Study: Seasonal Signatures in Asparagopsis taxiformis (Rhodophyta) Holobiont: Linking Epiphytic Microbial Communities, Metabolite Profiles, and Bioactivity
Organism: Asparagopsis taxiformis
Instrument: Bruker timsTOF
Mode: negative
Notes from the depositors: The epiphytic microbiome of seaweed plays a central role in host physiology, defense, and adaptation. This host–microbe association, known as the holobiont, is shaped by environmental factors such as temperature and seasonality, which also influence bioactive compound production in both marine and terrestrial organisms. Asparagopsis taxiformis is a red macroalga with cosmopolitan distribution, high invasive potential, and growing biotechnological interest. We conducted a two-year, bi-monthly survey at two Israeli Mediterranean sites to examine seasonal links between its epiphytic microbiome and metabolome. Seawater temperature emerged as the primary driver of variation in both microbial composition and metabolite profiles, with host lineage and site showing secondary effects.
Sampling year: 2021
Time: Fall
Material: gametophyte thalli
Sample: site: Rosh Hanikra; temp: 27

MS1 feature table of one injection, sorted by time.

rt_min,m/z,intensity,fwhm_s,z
6.37,223.0285,8.5e3,7,-
6.46,276.7996,1.6e4,56,-
6.46,589.0322,1.1e4,19,1
6.48,292.7645,1.7e4,50,-
6.48,658.7230,1.2e4,7,1
6.48,656.7247,9.6e3,7,1
6.48,768.5421,8.3e3,9,-
6.50,764.5463,2.6e4,9,1
6.50,762.5482,2.2e4,9,1
6.50,286.7400,1.3e4,60,-
6.50,760.5499,8.4e3,8,1
6.53,294.7625,1.6e4,51,-
6.53,604.7116,9.9e3,8,1
6.53,271.2283,8.1e3,17,1
6.55,185.1547,8.5e3,6,-
6.63,822.4984,2.3e5,9,1
6.63,820.5006,1.2e5,10,1
6.63,826.4945,1.1e5,9,1
6.63,819.5043,3.1e4,10,-
6.63,818.5028,2.3e4,11,-
6.63,416.6631,1.4e4,50,-
6.66,297.1533,1.7e5,9,1
6.66,456.6939,7.4e4,7,1
6.66,445.1869,5.7e4,7,1
6.66,454.6959,4.7e4,7,-
6.66,328.9221,4.0e4,16,1
6.66,418.6610,3.8e4,50,1
6.66,237.1136,3.0e4,9,1
6.66,326.9241,2.0e4,18,1
6.66,804.4875,1.7e4,29,1
6.66,422.6569,1.4e4,48,-
6.66,452.6983,1.1e4,7,-
6.66,802.4896,9.1e3,29,1
6.66,808.4837,8.4e3,29,-
6.69,265.1483,3.2e4,7,-
6.69,838.4258,1.6e4,9,1
6.69,836.4276,1.1e4,9,1
6.69,842.4229,9.6e3,9,-
6.72,778.5584,1.9e4,15,1
6.72,776.5609,1.5e4,13,1
6.77,618.7279,3.0e4,8,1
6.77,616.7298,2.0e4,8,1
6.79,269.2123,3.0e4,10,1
6.82,211.1339,1.0e5,7,1
6.82,167.1441,3.0e4,7,-
6.82,154.0634,1.7e4,7,-
6.85,526.7354,2.4e5,9,1
6.85,524.7374,1.6e5,9,1
6.85,606.6613,5.1e4,13,1
6.85,522.7394,3.8e4,9,1
6.85,774.5301,3.7e4,11,1
6.85,530.7314,3.5e4,9,1
6.85,772.5324,2.9e4,11,1
6.85,604.6628,2.8e4,13,1
6.85,610.6577,2.5e4,11,1
6.85,654.6477,2.3e4,13,1
6.85,652.6497,1.5e4,13,1
6.85,514.6997,1.4e4,8,-
6.85,364.8852,1.3e4,11,1
6.85,770.5340,1.1e4,11,1
6.85,512.7022,8.4e3,8,-
6.88,902.4051,3.0e4,11,1
6.88,900.4077,2.4e4,11,1
6.88,444.8110,1.6e4,11,1
6.88,898.4098,9.7e3,11,1
6.92,311.1686,5.9e5,11,1
6.92,286.8384,3.7e4,7,-
6.92,258.8436,2.1e4,13,-
6.92,351.1609,2.1e4,13,1
6.92,466.6468,2.1e4,18,-
6.92,332.7280,2.0e4,18,-
6.92,284.8406,2.0e4,7,-
6.92,288.8364,1.9e4,7,-
6.92,334.7259,1.8e4,18,-
6.92,645.3259,1.4e4,7,1
6.92,433.2590,1.3e4,7,1
6.92,464.6490,1.2e4,18,-
6.92,256.8454,1.1e4,13,-
6.92,260.8414,1.1e4,11,-
6.92,468.6446,9.7e3,19,-
6.92,678.5911,8.3e3,26,1
6.95,742.5229,6.5e4,7,1
6.95,740.5251,5.4e4,7,-
6.95,738.5272,2.2e4,7,-
6.95,746.5190,1.9e4,7,-
6.98,309.1740,1.8e4,9,-
6.98,632.7431,1.6e4,7,1
6.98,630.7452,1.1e4,7,1
7.00,380.7141,1.2e4,13,-
7.00,512.6352,1.0e4,11,-
7.00,514.6328,9.7e3,11,-
7.03,199.1703,1.9e6,7,1
7.03,344.8280,8.1e4,9,1
7.03,542.7308,1.4e4,9,-
7.03,644.7430,1.1e4,7,1
7.03,397.1247,9.8e3,6,-
7.03,540.7332,9.4e3,9,-
7.03,544.7289,8.8e3,9,-
7.03,315.0240,8.2e3,66,1
7.06,614.7330,1.5e4,9,1
7.06,419.1064,1.4e4,9,1
7.06,555.2844,1.2e4,10,-
7.06,612.7345,8.9e3,9,1
7.09,297.2437,4.5e4,12,1
7.09,788.5459,2.3e4,10,1
7.09,786.5482,1.7e4,10,1
7.09,353.1999,1.4e4,7,-
7.12,470.7244,6.2e4,9,1
7.15,325.1843,7.0e5,9,1
7.15,365.1763,1.9e4,11,1
7.15,673.3572,1.3e4,8,1
7.15,642.7281,1.1e4,8,-
7.15,852.4403,1.1e4,8,1
7.15,444.7944,1.0e4,10,-
7.15,442.7958,9.1e3,11,-
7.15,644.7280,8.1e3,6,-
7.18,618.4897,1.6e4,6,-
7.18,620.4882,1.1e4,6,-
7.18,616.4919,1.1e4,6,-
7.20,293.1789,2.2e4,8,1
7.23,421.2263,4.9e4,6,1
7.23,592.6105,1.4e4,6,-
7.23,594.6081,1.3e4,7,-
7.23,512.6838,8.5e3,7,-
7.23,590.6124,8.0e3,7,-
7.25,343.1914,2.0e4,7,1
7.25,714.9281,1.5e4,14,1
7.28,295.2281,2.0e4,11,1
7.28,560.6963,1.1e4,10,-
7.28,249.1862,9.8e3,7,-
7.28,562.6944,8.7e3,11,-
7.32,299.2593,2.2e4,8,1
7.32,289.0445,1.2e4,5,-
7.32,291.0427,1.1e4,5,-
7.35,604.6467,4.8e4,14,1
7.35,602.6484,2.5e4,14,1
7.35,608.6426,2.2e4,14,1
7.39,225.1862,8.8e3,10,-
7.41,339.2001,5.0e5,9,1
7.41,379.1925,2.0e4,9,1
7.49,337.2060,1.2e4,6,-
7.51,548.9764,3.1e4,6,1
7.51,213.1862,3.1e4,8,1
7.51,546.9783,1.7e4,6,-
7.51,547.9803,1.1e4,6,-
7.51,351.2546,1.1e4,6,1
7.56,716.9439,9.0e3,9,1
7.61,297.2439,6.1e4,9,1
7.61,379.1680,1.0e4,6,1
7.61,399.1518,9.8e3,7,1
7.61,377.1698,8.1e3,8,-
7.63,473.2829,1.4e4,6,1
7.63,214.8351,1.3e4,75,-
7.66,216.8330,2.5e4,69,1
7.66,313.2388,9.6e3,7,1
7.69,251.2019,2.9e4,10,1
7.69,460.6710,1.4e4,7,-
7.69,458.6727,1.0e4,7,-
7.69,462.6685,9.2e3,7,-
7.75,299.2020,1.1e5,6,1
7.75,368.3171,1.4e4,6,1
7.80,289.0098,1.2e4,7,-
7.82,425.1556,1.9e4,8,1
7.84,447.1377,2.7e4,10,1
7.87,233.1549,2.8e4,7,1
7.89,255.2332,4.1e4,14,1
7.89,415.3217,1.0e4,7,1
7.94,590.6672,2.3e4,9,1
7.94,594.6639,1.2e4,9,-
7.94,588.6692,1.1e4,9,-
7.96,301.2175,3.0e4,8,1
7.96,239.2020,1.6e4,17,-
7.99,227.2018,6.4e6,7,1
7.99,512.7566,1.4e4,7,-
7.99,594.5633,1.3e4,8,-
7.99,557.4968,1.2e4,7,1
7.99,309.2051,1.2e4,7,-
7.99,592.5652,1.1e4,8,-
7.99,533.4065,1.0e4,7,-
7.99,510.7584,9.5e3,7,-
7.99,514.7543,8.8e3,7,-
7.99,295.1894,8.7e3,7,-
7.99,596.5612,8.6e3,7,-
8.02,638.5129,7.8e4,7,1
8.02,491.3226,7.2e4,12,1
8.02,551.3438,6.5e4,12,1
8.02,636.5152,5.9e4,7,1
8.02,160.8432,2.3e4,10,-
8.02,634.5170,2.2e4,7,-
8.02,642.5089,2.2e4,7,-
8.02,253.2175,1.9e4,8,-
8.02,513.3046,1.4e4,12,-
8.02,240.7519,1.3e4,11,-
8.02,238.7537,1.3e4,11,-
8.02,158.8450,1.1e4,11,-
8.02,162.8410,1.0e4,11,-
8.02,537.3281,9.6e3,12,-
8.02,527.2991,8.3e3,12,-
8.10,277.2177,4.2e4,8,1
8.14,327.2909,2.6e4,6,1
